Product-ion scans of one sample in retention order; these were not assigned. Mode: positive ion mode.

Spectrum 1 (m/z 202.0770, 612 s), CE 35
[202.0770, 1000]
[160.8099, 41]
[65.9402, 34]
[175.1406, 30]

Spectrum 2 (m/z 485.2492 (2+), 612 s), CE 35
[485.2476, 1000]
[173.4567, 240]
[173.4662, 143]
[175.1180, 131]
[136.0750, 100]
[894.3999, 58]
[743.8198, 57]
[468.2566, 56]
[283.1423, 52]
[928.7063, 52]

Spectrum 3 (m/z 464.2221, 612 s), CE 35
[464.2220, 1000]
[89.0593, 138]
[291.1405, 84]
[388.7929, 77]
[95.8829, 74]
[379.1701, 74]
[389.8663, 73]
[291.2793, 69]
[335.2254, 67]
[404.8727, 64]

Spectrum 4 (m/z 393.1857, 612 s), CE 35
[393.1850, 1000]
[375.1740, 66]
[332.3390, 50]
[220.8294, 48]
[228.8496, 47]

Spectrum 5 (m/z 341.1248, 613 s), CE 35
[277.1262, 1000]
[341.1245, 382]
[273.0815, 343]
[250.1034, 135]
[194.0899, 77]
[177.1513, 75]

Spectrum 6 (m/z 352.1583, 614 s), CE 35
[352.1587, 1000]
[265.1261, 174]
[65.9365, 136]
[173.1031, 112]
[228.8809, 106]

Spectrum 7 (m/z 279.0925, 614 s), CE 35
[251.1100, 1000]
[90.9203, 717]
[131.8288, 648]
[98.8707, 647]
[97.0133, 601]
[208.1471, 588]

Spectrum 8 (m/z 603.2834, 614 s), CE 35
[603.2841, 1000]
[529.9761, 85]
[270.1186, 81]
[170.9221, 80]
[168.8912, 80]
[124.8326, 80]
[307.3134, 70]
[249.1112, 69]

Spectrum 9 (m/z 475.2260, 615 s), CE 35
[475.2261, 1000]
[391.0299, 91]
[137.8183, 91]
[111.9493, 89]
[164.1378, 85]
[314.1138, 82]
[279.1958, 81]
[82.8931, 79]
[97.9587, 76]
[83.1057, 76]

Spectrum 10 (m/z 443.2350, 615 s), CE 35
[443.2349, 1000]
[199.0708, 179]
[270.1075, 98]
[70.0648, 90]
[142.0488, 76]
[72.0804, 66]
[171.0756, 60]
[183.1035, 59]
[298.8432, 59]
[146.1669, 57]

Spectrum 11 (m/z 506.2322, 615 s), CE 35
[506.2319, 1000]
[89.0591, 82]
[84.0812, 60]
[171.1647, 58]
[108.0905, 57]
[480.2392, 57]
[467.1369, 56]
[270.7282, 53]
[128.9687, 51]

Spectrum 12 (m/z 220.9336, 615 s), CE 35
[90.9761, 1000]
[83.0748, 227]
[157.0577, 223]
[74.0590, 212]
[142.1807, 198]

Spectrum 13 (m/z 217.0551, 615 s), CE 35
[217.0552, 1000]
[80.9473, 397]
[173.0798, 341]
[87.8748, 218]
[113.0594, 212]
[155.0691, 201]
[103.9878, 196]
[134.9595, 193]

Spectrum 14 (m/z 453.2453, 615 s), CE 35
[70.0648, 1000]
[147.9301, 757]
[262.8236, 690]
[271.0708, 677]
[314.9945, 631]
[210.9279, 590]

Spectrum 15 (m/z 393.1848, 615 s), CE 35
[393.1848, 1000]
[173.4617, 665]
[292.8336, 144]
[75.6685, 126]
[242.5832, 125]
[115.6779, 113]
[93.5024, 113]

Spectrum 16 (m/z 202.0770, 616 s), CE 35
[202.0769, 1000]
[58.0648, 41]
[185.1642, 39]
[170.0006, 34]
[82.9445, 33]

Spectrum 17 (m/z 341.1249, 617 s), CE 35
[277.1260, 1000]
[273.0810, 503]
[341.1244, 327]
[250.1021, 250]
[223.7882, 175]
[97.9244, 173]
[312.7970, 167]
[286.1396, 159]
[282.8295, 154]
[223.9054, 148]

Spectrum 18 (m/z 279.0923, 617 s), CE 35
[173.4572, 1000]
[173.4666, 507]
[96.6888, 250]
[202.8726, 234]
[58.6047, 227]
[269.8735, 220]
[198.3000, 208]
[104.7177, 205]
[141.0241, 205]
[209.5060, 203]

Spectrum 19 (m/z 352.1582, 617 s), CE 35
[352.1581, 1000]
[227.0750, 201]
[266.2704, 172]
[194.9050, 167]
[105.0118, 147]

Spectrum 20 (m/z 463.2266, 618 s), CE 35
[463.2263, 1000]
[265.1629, 58]
[335.1326, 54]
[435.2325, 24]
[329.9633, 24]
[445.2131, 23]
[135.9348, 19]
[420.2410, 19]
[415.0591, 19]
[361.9466, 19]

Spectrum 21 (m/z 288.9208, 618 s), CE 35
[90.9761, 1000]
[57.0696, 543]
[171.1373, 479]
[220.9335, 350]

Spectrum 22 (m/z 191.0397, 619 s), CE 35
[191.0395, 1000]
[58.0647, 907]
[112.0539, 504]
[186.1396, 496]
[111.1449, 438]

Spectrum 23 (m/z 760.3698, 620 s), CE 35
[760.3687, 1000]
[742.3576, 39]
[393.1828, 38]
[651.4022, 37]
[362.1778, 33]
[664.9601, 32]
[336.1619, 31]
[167.0473, 26]
[157.8264, 26]
[247.2701, 25]

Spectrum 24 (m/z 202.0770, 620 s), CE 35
[202.0769, 1000]
[114.0909, 39]
[86.0958, 39]
[157.1933, 33]
[174.8366, 33]
[93.0076, 32]
[59.9490, 32]
[102.0906, 29]

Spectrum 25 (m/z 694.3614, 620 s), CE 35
[694.3601, 1000]
[296.1236, 73]
[457.5078, 42]
[114.0873, 41]
[409.4740, 39]
[274.9033, 38]
[123.1476, 38]
[208.7707, 37]
[161.9561, 36]

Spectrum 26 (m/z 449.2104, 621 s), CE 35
[449.2103, 1000]
[173.8827, 30]
[278.8071, 29]
[181.8793, 29]
[206.2336, 28]

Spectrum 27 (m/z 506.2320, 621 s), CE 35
[506.2314, 1000]
[476.2206, 107]
[419.1986, 66]
[364.1578, 44]
[362.1796, 36]
[307.1362, 27]
[277.1263, 24]
[343.6936, 23]
[195.9438, 21]
[70.9787, 18]

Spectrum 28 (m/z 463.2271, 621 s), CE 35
[463.2264, 1000]
[335.1320, 82]
[265.1624, 62]
[163.7981, 47]
[214.8702, 41]

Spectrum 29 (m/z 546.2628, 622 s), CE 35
[546.2623, 1000]
[447.1948, 139]
[361.1844, 65]
[317.2271, 32]
[129.0420, 30]
[161.8629, 30]
[72.8946, 29]

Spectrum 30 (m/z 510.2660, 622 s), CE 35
[510.2686, 1000]
[70.0647, 781]
[127.0862, 370]
[177.9498, 269]
[188.1018, 260]
[224.8785, 240]

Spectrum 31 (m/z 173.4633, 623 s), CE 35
[147.3595, 1000]
[147.3498, 787]
[147.3398, 749]
[147.3686, 604]
[173.4656, 525]
[70.0647, 481]
[133.8762, 440]
[167.8958, 422]

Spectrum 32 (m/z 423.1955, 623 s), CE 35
[423.1959, 1000]
[393.1838, 112]
[405.1843, 109]
[265.1259, 101]
[211.9618, 56]
[388.8188, 55]
[89.0592, 55]
[245.7529, 53]
[141.8802, 53]
[276.7357, 52]

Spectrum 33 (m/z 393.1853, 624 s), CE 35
[393.1849, 1000]
[348.1630, 92]
[245.2645, 36]
[247.2553, 34]
[303.9393, 33]
[376.1587, 32]
[380.1845, 30]
[134.1327, 29]
[89.0548, 29]
[288.1373, 29]

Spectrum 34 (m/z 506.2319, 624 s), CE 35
[506.2317, 1000]
[476.2202, 44]
[488.2200, 30]
[233.0003, 29]
[413.3190, 25]
[496.1692, 25]
[126.0701, 24]
[397.6960, 22]
[120.8423, 22]
[172.0785, 21]

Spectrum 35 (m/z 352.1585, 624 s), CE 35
[352.1583, 1000]
[322.1473, 126]
[120.0025, 120]
[257.8466, 75]
[207.9360, 59]

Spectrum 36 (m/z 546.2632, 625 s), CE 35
[546.2625, 1000]
[447.1951, 219]
[361.1835, 45]
[168.0812, 22]
[528.2527, 21]
[456.8543, 19]
[170.9405, 19]
[166.9873, 19]
[230.8976, 18]
[466.9247, 18]

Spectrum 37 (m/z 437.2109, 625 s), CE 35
[437.2094, 1000]
[309.1153, 40]
[137.8589, 27]
[394.7835, 23]
[338.3443, 23]
[432.7395, 21]
[78.0105, 21]
[277.9058, 21]
[312.7819, 20]
[301.3006, 20]

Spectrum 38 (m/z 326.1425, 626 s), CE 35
[326.1428, 1000]
[186.2208, 440]
[146.1901, 283]
[83.1024, 225]
[153.9251, 217]

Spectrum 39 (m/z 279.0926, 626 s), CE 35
[124.9364, 1000]
[81.0991, 989]
[66.0871, 968]
[73.9439, 875]

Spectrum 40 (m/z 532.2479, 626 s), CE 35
[532.2469, 1000]
[307.1363, 71]
[404.2711, 32]
[102.9224, 27]
[141.1854, 26]
[133.9163, 24]
[182.9174, 23]
[128.1045, 23]
[222.0766, 22]

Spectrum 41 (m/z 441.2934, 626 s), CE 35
[441.2931, 1000]
[129.1016, 238]
[197.1023, 168]
[155.0808, 83]
[393.7484, 76]
[98.8594, 70]
[283.0106, 68]

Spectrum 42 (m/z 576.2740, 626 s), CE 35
[576.2734, 1000]
[546.2631, 95]
[477.2063, 82]
[361.1844, 76]
[418.2059, 60]
[322.0483, 51]
[226.9425, 48]
[238.7564, 48]
[223.7548, 46]
[74.1080, 44]

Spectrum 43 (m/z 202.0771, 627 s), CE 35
[202.0768, 1000]
[54.0830, 34]
[75.0105, 32]
[76.8735, 31]
[69.0847, 31]
[65.9629, 25]

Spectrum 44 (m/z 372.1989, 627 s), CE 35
[372.1974, 1000]
[70.0646, 680]
[115.0861, 271]
[86.0596, 231]
[202.1177, 218]
[242.1239, 206]
[89.0591, 185]

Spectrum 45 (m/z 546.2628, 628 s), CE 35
[546.2632, 1000]
[447.1951, 137]
[170.2173, 130]
[312.0860, 129]
[124.1022, 125]
[289.1214, 120]
[196.2207, 119]
[294.0338, 117]
[271.1062, 113]
[193.0243, 111]

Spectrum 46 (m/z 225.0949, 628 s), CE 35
[225.0948, 1000]
[80.0615, 156]
[148.1520, 134]
[131.1593, 128]

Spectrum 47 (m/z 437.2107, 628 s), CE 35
[437.2105, 1000]
[368.7259, 74]
[375.7679, 67]
[290.1485, 65]
[105.0642, 65]
[67.9519, 62]
[280.7573, 60]
[70.8964, 59]
[70.9414, 59]

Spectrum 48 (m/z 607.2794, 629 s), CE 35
[607.2785, 1000]
[563.2532, 118]
[89.0592, 99]
[450.2633, 62]
[337.1194, 59]
[223.1379, 59]
[163.9876, 57]
[528.6838, 57]
[105.0322, 54]

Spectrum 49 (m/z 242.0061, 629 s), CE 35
[169.9851, 1000]
[242.0061, 733]
[70.9235, 61]
[60.0556, 53]

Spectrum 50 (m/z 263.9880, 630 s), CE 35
[263.9879, 1000]
[102.9917, 115]
[245.9890, 101]
[84.0515, 95]
[245.1902, 93]
[157.1987, 89]
[76.9289, 88]
[92.9755, 87]
[157.0884, 84]

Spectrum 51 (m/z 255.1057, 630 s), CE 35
[255.1054, 1000]
[173.4654, 664]
[173.4561, 443]
[225.0950, 324]
[97.2128, 198]
[112.7604, 193]
[87.8809, 175]
[69.3726, 170]
[75.8176, 153]
[125.3159, 151]

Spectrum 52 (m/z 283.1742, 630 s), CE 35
[70.0647, 1000]
[155.0811, 496]
[80.9998, 476]
[127.0861, 469]
[62.8885, 448]
[177.9210, 441]
[247.1448, 395]

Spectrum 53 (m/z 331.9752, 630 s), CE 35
[263.9879, 1000]
[233.7888, 186]
[197.9557, 128]
[296.1268, 122]

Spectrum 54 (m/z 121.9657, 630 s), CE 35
[93.0570, 1000]
[58.9648, 788]

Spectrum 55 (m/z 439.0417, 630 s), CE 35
[242.0061, 1000]
[169.9851, 292]
[111.9238, 64]
[70.0898, 63]
[68.0780, 58]
[199.1980, 57]

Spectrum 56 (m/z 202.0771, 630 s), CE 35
[202.0769, 1000]
[65.0358, 31]
[64.0564, 29]
[55.0218, 29]

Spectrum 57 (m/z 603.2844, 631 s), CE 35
[603.2840, 1000]
[263.9877, 74]
[361.1826, 68]
[504.2152, 62]
[215.7983, 55]
[208.1562, 55]
[120.1185, 52]
[348.3886, 46]
[95.8885, 45]
[225.8367, 45]

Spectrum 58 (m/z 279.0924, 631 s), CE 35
[173.4644, 1000]
[173.4557, 771]
[84.3878, 396]
[186.5309, 363]
[202.7877, 354]
[135.3196, 341]
[145.5759, 335]
[137.9982, 328]
[148.7198, 312]
[78.2040, 311]

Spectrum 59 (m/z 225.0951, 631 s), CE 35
[225.0951, 1000]
[124.0030, 552]
[102.8640, 526]
[151.8074, 510]

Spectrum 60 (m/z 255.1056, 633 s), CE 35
[255.1053, 1000]
[113.9228, 319]
[139.0456, 272]
[217.9834, 266]
[197.0946, 259]
[210.2182, 259]

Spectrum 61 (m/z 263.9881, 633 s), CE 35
[263.9877, 1000]
[117.9876, 419]
[257.8903, 305]
[152.9454, 302]
[93.9426, 296]
[136.9793, 294]
[122.9968, 281]
[72.0290, 271]

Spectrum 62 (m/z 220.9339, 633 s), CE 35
[90.9762, 1000]
[173.4611, 671]
[147.3613, 520]
[147.3719, 379]
[147.3528, 374]
[147.3341, 370]
[147.3793, 289]
[190.8698, 278]
[63.5716, 263]
[218.5384, 234]

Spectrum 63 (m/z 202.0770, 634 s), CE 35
[202.0768, 1000]
[173.4623, 166]
[173.4545, 66]
[166.9390, 34]
[173.4692, 34]
[52.9875, 34]
[172.5902, 33]
[105.2220, 33]
[186.7470, 32]
[150.3402, 29]

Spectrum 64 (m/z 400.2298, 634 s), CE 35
[400.2294, 1000]
[70.0648, 414]
[202.9116, 205]
[155.9531, 196]
[201.0763, 191]

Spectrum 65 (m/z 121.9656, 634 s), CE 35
[93.0569, 1000]
[53.0404, 704]
[56.0328, 701]

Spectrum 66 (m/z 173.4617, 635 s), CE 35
[162.1209, 1000]
[71.0320, 867]
[80.9738, 860]
[129.0119, 841]

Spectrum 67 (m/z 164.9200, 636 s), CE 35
[147.3563, 1000]
[147.3476, 898]
[147.3667, 702]
[59.0488, 530]
[120.9576, 521]
[50.7607, 515]
[147.3757, 512]
[156.6635, 504]
[55.7353, 501]
[78.3161, 479]

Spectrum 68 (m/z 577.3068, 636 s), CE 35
[577.3081, 1000]
[237.1331, 88]
[569.9368, 80]
[433.2108, 78]
[273.8134, 70]
[164.9372, 69]
[468.6907, 67]
[77.9159, 67]
[95.0040, 66]

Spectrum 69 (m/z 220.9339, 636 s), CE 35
[90.9761, 1000]
[74.9949, 322]
[60.0814, 316]
[136.9192, 272]
[210.1525, 264]
[62.0191, 241]

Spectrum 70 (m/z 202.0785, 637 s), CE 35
[202.0767, 1000]
[99.9075, 34]
[103.9962, 32]
[133.0372, 31]
[78.8987, 31]
[180.8236, 30]
[70.8880, 30]

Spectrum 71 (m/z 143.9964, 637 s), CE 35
[122.6184, 1000]
[120.8556, 954]
[85.4119, 915]
[78.2587, 904]
[62.5509, 897]
[67.4443, 795]
[57.7576, 773]

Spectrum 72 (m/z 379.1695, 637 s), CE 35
[379.1692, 1000]
[131.9086, 119]
[176.0255, 98]
[94.9527, 98]
[77.0336, 96]
[63.0731, 90]
[200.8822, 87]

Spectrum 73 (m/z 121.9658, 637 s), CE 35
[93.0567, 1000]
[74.0700, 954]
[115.1190, 929]
[103.8605, 849]
[57.0335, 794]
[107.9491, 773]

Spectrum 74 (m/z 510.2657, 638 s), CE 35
[510.2662, 1000]
[70.0647, 930]
[127.0860, 552]
[356.1919, 469]
[155.0809, 394]
[186.1234, 327]
[191.0334, 283]
[89.0592, 255]
[203.1480, 251]
[136.8941, 241]

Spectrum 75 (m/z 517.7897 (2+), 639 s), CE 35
[517.7871, 1000]
[173.4582, 592]
[885.0230, 398]
[838.4508, 393]
[169.1331, 376]
[757.2146, 356]
[203.1476, 345]
[269.4323, 315]
[444.6399, 314]
[173.4655, 306]

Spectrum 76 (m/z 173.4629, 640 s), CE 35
[173.4624, 1000]
[128.4770, 187]
[79.3951, 167]
[110.0171, 163]
[59.5969, 160]
[83.0610, 157]
[78.1914, 156]
[52.9366, 150]
[51.1379, 146]

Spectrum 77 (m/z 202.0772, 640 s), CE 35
[202.0769, 1000]
[102.0909, 50]
[198.2165, 35]
[90.1266, 33]
[184.0731, 31]
[105.0283, 30]
[59.0327, 30]
[182.0464, 29]
[91.9300, 28]
[64.9239, 28]

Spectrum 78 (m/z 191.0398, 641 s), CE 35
[191.0395, 1000]
[58.0648, 314]
[65.0572, 196]
[151.0288, 182]

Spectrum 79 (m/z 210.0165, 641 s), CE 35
[146.0181, 1000]
[210.0163, 207]
[118.9948, 198]
[132.8657, 102]

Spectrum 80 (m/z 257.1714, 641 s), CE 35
[70.0647, 1000]
[257.1707, 396]
[112.0865, 343]
[104.0687, 196]
[103.0734, 195]

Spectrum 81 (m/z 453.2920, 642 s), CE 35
[453.2920, 1000]
[70.0647, 246]
[268.1763, 113]
[211.1540, 80]
[408.8112, 74]
[436.2684, 72]
[101.9262, 72]
[316.7173, 68]
[190.9539, 67]
[217.2003, 63]

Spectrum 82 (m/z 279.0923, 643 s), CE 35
[173.4631, 1000]
[101.2177, 197]
[124.0894, 182]
[104.7156, 177]
[76.3184, 173]
[97.7062, 171]
[195.6983, 170]
[84.2933, 165]
[238.6696, 163]
[157.9846, 161]

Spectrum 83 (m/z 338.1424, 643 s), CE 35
[338.1425, 1000]
[191.0865, 236]
[298.8320, 211]
[100.1275, 203]
[317.3842, 198]
[130.0312, 196]
[111.8753, 191]
[141.8733, 189]
[194.0679, 187]
[185.9711, 182]

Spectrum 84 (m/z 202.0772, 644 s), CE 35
[202.0770, 1000]
[70.0648, 83]
[72.0804, 38]
[176.0607, 33]
[113.8927, 32]
[64.0108, 32]
[152.8681, 31]
[75.0368, 31]
[130.9949, 29]

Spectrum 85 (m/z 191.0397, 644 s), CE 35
[191.0397, 1000]
[125.9033, 205]
[101.1358, 187]
[58.0649, 186]
[67.9147, 159]

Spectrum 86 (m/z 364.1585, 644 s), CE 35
[364.1583, 1000]
[147.8488, 125]
[153.8411, 110]
[272.9808, 109]
[77.8808, 106]
[61.9987, 101]
[260.7897, 100]
[284.7773, 99]
[98.0172, 92]
[88.8660, 91]

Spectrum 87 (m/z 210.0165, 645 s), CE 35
[146.0182, 1000]
[118.9948, 313]
[210.0163, 128]
[65.0336, 125]
[110.0357, 102]
[141.1275, 101]

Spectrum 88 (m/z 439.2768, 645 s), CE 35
[439.2769, 1000]
[70.0647, 379]
[127.0862, 346]
[155.0812, 298]
[311.1809, 158]
[250.0397, 132]
[76.9163, 107]

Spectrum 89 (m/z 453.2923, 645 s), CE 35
[453.2916, 1000]
[70.0648, 419]
[407.8945, 300]
[140.8725, 273]
[79.9832, 267]
[165.9178, 250]
[71.0163, 224]

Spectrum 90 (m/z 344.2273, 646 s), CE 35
[70.0648, 1000]
[328.1973, 412]
[232.1391, 380]
[313.3657, 267]
[254.2858, 262]
[87.1238, 250]
[168.8893, 218]

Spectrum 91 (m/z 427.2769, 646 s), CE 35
[427.2768, 1000]
[70.0648, 193]
[124.1342, 128]
[288.7059, 123]
[148.9145, 102]

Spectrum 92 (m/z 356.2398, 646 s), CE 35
[356.2401, 1000]
[70.0648, 651]
[182.1848, 247]
[112.1286, 201]
[64.8880, 187]
[121.8873, 187]

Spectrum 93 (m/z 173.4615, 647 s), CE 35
[151.1766, 1000]
[57.9506, 928]
[95.0311, 896]
[134.9756, 821]
[139.8161, 802]
[126.1546, 772]
[149.9104, 769]

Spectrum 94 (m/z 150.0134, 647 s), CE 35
[62.9813, 1000]
[120.0026, 446]
[78.9076, 176]
[101.0160, 147]
[96.1193, 146]

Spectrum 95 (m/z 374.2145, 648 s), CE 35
[374.2141, 1000]
[291.7560, 204]
[101.0702, 202]
[247.2759, 193]
[292.7709, 191]
[74.0515, 187]
[62.8921, 184]
[314.7781, 175]
[78.9722, 161]

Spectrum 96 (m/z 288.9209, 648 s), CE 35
[57.0696, 1000]
[90.9762, 892]
[171.1371, 802]
[220.9339, 466]
[175.1184, 411]
[131.0375, 311]
[124.1106, 274]
[82.0191, 272]
[59.9933, 268]
[273.8811, 261]

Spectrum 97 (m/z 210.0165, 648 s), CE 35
[146.0182, 1000]
[210.0160, 487]
[87.0438, 311]
[118.9950, 294]
[119.8361, 263]
[68.0592, 248]

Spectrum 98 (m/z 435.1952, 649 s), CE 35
[435.1954, 1000]
[177.7854, 250]
[350.1797, 180]
[246.2033, 178]
[93.8576, 158]

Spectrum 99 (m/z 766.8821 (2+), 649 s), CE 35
[766.8840, 1000]
[173.4579, 162]
[173.4651, 150]
[213.7933, 124]
[345.2979, 116]
[248.0333, 101]
[167.6589, 101]
[162.9647, 96]
[139.2337, 96]
[132.8732, 81]

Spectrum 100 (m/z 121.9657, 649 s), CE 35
[55.3054, 1000]
[117.8864, 868]
[118.3556, 861]
[95.5292, 855]
[52.7038, 825]

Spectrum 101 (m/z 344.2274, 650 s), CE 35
[147.3578, 1000]
[173.4612, 889]
[70.0647, 832]
[147.3761, 724]
[147.3670, 716]
[147.3383, 650]
[147.3487, 632]
[93.3702, 560]
[147.3296, 529]
[147.3865, 521]

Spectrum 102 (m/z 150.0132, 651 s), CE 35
[62.9814, 1000]
[120.0027, 463]
[146.1338, 226]
[67.9241, 214]
[146.0487, 208]
[150.0131, 204]
[62.9830, 199]

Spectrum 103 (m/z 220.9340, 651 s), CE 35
[173.4599, 1000]
[90.9762, 356]
[66.1217, 100]
[87.1333, 92]
[208.1937, 90]
[100.2670, 88]
[70.8214, 84]
[116.9005, 82]
[212.2728, 80]

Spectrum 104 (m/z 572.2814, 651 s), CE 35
[572.2805, 1000]
[136.0748, 333]
[89.0593, 294]
[501.2442, 181]
[73.0279, 140]
[133.0854, 123]
[235.8362, 113]
[111.0034, 104]
[190.8391, 97]

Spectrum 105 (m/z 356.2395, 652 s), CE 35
[356.2400, 1000]
[70.0648, 401]
[163.9896, 230]
[88.9288, 222]
[72.0804, 212]
[177.0032, 196]
[229.2886, 184]
[134.0732, 183]

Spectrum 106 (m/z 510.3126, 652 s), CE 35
[383.1915, 1000]
[70.0648, 599]
[226.7609, 348]
[171.0748, 305]
[116.0702, 304]
[295.2797, 304]
[267.9477, 302]
[72.9141, 298]
[139.8880, 297]
[267.9308, 265]

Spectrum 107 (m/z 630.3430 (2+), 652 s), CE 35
[630.3409, 1000]
[173.4618, 521]
[147.3601, 409]
[147.3511, 308]
[147.3695, 298]
[885.8553, 240]
[594.2786, 237]
[892.0571, 228]
[196.9482, 213]
[538.6503, 213]

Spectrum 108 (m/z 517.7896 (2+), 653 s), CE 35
[517.7908, 1000]
[173.4626, 518]
[155.0805, 502]
[127.0857, 421]
[141.1015, 412]
[937.5143, 385]
[871.1342, 357]
[329.9625, 347]
[369.4768, 338]
[991.4058, 323]

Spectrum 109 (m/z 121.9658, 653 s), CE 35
[60.0513, 1000]
[91.9684, 879]
[50.9587, 854]
[70.0443, 841]
[73.1072, 838]
[91.0147, 828]

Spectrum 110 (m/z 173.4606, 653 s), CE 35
[116.9304, 1000]
[58.0854, 987]
[143.1617, 961]
[145.1541, 955]

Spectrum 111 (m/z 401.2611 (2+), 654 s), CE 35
[173.4604, 1000]
[401.2607, 929]
[289.9189, 238]
[508.0897, 222]
[250.4915, 213]
[687.1656, 213]
[320.5828, 206]
[393.8365, 203]
[699.9725, 194]
[133.0854, 194]

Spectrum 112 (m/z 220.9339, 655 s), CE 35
[173.4626, 1000]
[90.9761, 633]
[93.8263, 204]
[72.7657, 199]
[83.7088, 193]
[106.2510, 193]
[76.8909, 189]
[97.9948, 182]
[187.6788, 173]

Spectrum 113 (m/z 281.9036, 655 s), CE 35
[87.0830, 1000]
[68.0297, 987]
[70.9230, 984]
[221.1395, 946]
[133.1625, 938]
[276.7321, 913]
[204.8103, 821]

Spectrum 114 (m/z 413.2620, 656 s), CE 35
[413.2613, 1000]
[115.0859, 463]
[70.0647, 241]
[136.9143, 160]
[285.1523, 142]
[66.9084, 138]
[95.9005, 132]
[379.9786, 128]
[121.9231, 125]

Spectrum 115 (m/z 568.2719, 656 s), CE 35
[568.2714, 1000]
[127.0859, 551]
[89.0593, 308]
[414.1989, 304]
[398.2493, 222]
[253.7587, 212]
[238.8083, 197]
[493.2381, 190]
[155.0807, 188]
[443.1082, 185]

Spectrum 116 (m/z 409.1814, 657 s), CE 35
[409.1802, 1000]
[388.7594, 109]
[269.8856, 106]
[106.9311, 97]
[95.0685, 90]

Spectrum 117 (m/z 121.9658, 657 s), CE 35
[94.0646, 1000]
[93.0569, 853]
[105.0691, 837]
[63.9172, 709]

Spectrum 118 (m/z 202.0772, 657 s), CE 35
[202.0769, 1000]
[54.0791, 39]
[105.1335, 38]
[116.8759, 34]
[189.0337, 32]

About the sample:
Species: Homo sapiens
Instrument: Obitrap ID-X Tribrid
Sample: time: 2-10 days (fresh, pre-placement); material: tibial bone; clinical group: deceased body donor; decomposition stage: Fresh; method: HILIC, positive ESI, metabolomics
Dataset: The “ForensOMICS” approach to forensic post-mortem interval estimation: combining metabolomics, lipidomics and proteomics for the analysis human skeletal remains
